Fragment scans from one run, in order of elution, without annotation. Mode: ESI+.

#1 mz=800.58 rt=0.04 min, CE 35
635.92 = 100

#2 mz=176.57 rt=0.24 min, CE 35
156.74 = 100

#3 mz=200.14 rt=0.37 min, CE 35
83.34 = 100

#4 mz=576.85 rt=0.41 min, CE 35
171.75 = 100

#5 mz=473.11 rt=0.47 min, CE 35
279.31 = 100

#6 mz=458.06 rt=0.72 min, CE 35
423.09 = 100

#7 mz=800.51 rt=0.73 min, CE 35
794.15 = 100

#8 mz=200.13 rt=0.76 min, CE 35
126.76 = 100

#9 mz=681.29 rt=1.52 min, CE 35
641.32 = 100

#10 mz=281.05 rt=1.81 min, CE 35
265.22 = 100 | 248.97 = 42 | 266.89 = 7

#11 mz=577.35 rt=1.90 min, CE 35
235.10 = 100

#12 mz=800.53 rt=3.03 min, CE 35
689.20 = 100

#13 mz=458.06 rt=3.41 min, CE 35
355.04 = 100

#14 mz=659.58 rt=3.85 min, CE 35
260.21 = 100

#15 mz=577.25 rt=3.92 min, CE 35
433.95 = 100

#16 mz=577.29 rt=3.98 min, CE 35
573.30 = 100

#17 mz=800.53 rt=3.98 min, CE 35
249.92 = 100

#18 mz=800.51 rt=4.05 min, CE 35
387.96 = 100

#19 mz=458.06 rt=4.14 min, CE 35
350.89 = 100

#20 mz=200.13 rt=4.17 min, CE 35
169.98 = 100

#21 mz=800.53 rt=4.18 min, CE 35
375.41 = 100

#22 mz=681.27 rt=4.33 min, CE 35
285.26 = 100 | 565.08 = 59

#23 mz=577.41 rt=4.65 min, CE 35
534.78 = 100

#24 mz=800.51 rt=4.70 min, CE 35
561.88 = 100

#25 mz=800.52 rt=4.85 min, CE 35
712.70 = 100 | 265.01 = 60

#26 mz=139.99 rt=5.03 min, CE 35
97.95 = 100 | 98.88 = 79 | 97.10 = 15 | 121.05 = 13 | 95.95 = 12 | 122.08 = 12 | 119.24 = 11 | 118.13 = 11 | 123.13 = 9 | 120.12 = 7

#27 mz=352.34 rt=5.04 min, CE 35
330.09 = 100 | 312.32 = 78 | 311.68 = 31 | 329.09 = 15 | 335.18 = 8 | 127.19 = 4 | 343.73 = 4 | 307.18 = 4 | 333.24 = 3 | 261.26 = 3

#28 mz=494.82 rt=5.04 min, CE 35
453.83 = 100 | 471.42 = 41 | 476.84 = 36 | 448.90 = 26 | 337.35 = 14 | 475.91 = 14 | 459.21 = 14 | 472.18 = 13 | 481.43 = 10 | 468.35 = 10

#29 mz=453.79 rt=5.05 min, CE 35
435.51 = 100 | 363.77 = 96 | 425.88 = 42 | 444.58 = 39 | 411.45 = 37 | 441.71 = 32 | 408.54 = 32 | 172.58 = 29 | 336.34 = 27 | 436.59 = 25

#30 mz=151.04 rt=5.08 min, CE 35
109.96 = 100 | 127.95 = 6 | 133.11 = 2

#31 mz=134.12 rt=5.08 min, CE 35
116.03 = 100 | 61.94 = 47 | 117.05 = 39 | 72.98 = 28 | 62.97 = 19 | 71.99 = 11 | 87.00 = 4 | 113.31 = 4 | 122.22 = 3 | 88.04 = 3

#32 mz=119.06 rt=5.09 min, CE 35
101.98 = 100 | 74.96 = 18 | 90.04 = 17 | 109.94 = 11 | 98.37 = 10 | 107.51 = 9 | 101.12 = 7 | 91.08 = 5 | 61.06 = 3 | 69.04 = 3

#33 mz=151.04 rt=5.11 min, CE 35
110.09 = 100 | 127.90 = 6 | 133.00 = 4

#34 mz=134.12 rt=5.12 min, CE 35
116.08 = 100 | 61.96 = 39 | 117.08 = 30 | 72.98 = 20 | 63.10 = 13 | 72.02 = 8 | 113.31 = 3

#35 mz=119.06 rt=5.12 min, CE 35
102.03 = 100 | 74.94 = 19 | 89.96 = 19 | 110.01 = 8 | 107.49 = 8 | 98.50 = 7 | 101.04 = 6 | 91.06 = 4

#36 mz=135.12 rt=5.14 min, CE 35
117.06 = 100 | 62.93 = 21 | 73.03 = 13

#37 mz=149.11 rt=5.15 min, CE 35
131.06 = 100 | 85.02 = 2

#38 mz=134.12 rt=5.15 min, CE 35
116.08 = 100 | 117.04 = 31 | 61.96 = 27 | 73.02 = 16 | 62.95 = 9 | 71.91 = 6

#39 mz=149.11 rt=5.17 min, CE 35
131.12 = 100 | 85.09 = 2

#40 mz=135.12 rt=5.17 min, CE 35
117.00 = 100 | 62.96 = 18 | 73.00 = 9

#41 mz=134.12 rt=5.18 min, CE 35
116.02 = 100 | 117.12 = 32 | 61.90 = 26 | 72.95 = 14 | 62.97 = 8 | 72.02 = 5

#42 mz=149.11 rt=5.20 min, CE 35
131.03 = 100 | 84.99 = 2

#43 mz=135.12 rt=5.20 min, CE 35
116.98 = 100 | 62.94 = 19 | 73.08 = 10

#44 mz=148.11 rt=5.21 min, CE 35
130.10 = 100 | 131.02 = 99 | 85.02 = 3 | 84.07 = 2

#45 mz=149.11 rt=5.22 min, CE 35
131.08 = 100 | 85.10 = 2

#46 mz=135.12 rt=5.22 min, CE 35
117.02 = 100 | 62.93 = 21 | 73.01 = 12

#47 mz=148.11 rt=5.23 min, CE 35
130.10 = 100 | 131.07 = 97 | 85.06 = 3 | 84.05 = 2

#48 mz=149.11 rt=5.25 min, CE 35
131.08 = 100 | 85.01 = 2

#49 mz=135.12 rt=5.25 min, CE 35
117.04 = 100 | 62.96 = 23 | 73.00 = 15

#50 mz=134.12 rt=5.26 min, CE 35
116.07 = 100 | 117.14 = 34 | 61.92 = 33 | 72.97 = 19 | 63.01 = 12 | 72.00 = 7

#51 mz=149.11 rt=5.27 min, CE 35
131.00 = 100 | 85.01 = 3

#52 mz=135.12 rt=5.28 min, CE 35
117.02 = 100 | 62.96 = 31 | 72.99 = 18

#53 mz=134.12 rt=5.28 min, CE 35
116.05 = 100 | 61.93 = 40 | 117.10 = 37 | 73.07 = 26 | 63.07 = 15 | 71.98 = 11

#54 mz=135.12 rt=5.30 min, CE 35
117.05 = 100 | 62.96 = 39 | 73.00 = 22

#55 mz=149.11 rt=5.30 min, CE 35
131.11 = 100 | 85.09 = 2

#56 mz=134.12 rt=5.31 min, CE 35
115.99 = 100 | 61.98 = 47 | 117.07 = 37 | 72.99 = 26 | 62.94 = 17 | 72.03 = 10

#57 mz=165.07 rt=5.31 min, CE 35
103.12 = 100

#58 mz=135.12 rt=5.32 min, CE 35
117.07 = 100 | 62.98 = 46 | 73.03 = 27

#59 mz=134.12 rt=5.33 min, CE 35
116.09 = 100 | 61.92 = 49 | 117.03 = 35 | 72.99 = 30 | 63.02 = 19 | 72.02 = 11

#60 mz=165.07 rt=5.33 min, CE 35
103.00 = 100

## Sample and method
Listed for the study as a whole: Medicago truncatula, blank sample
Acquired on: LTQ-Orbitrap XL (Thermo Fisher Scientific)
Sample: cultivar: Jemalong A17; treatment: 15N-labeled; tissue: shoot; organism: Medicago truncatula
Project: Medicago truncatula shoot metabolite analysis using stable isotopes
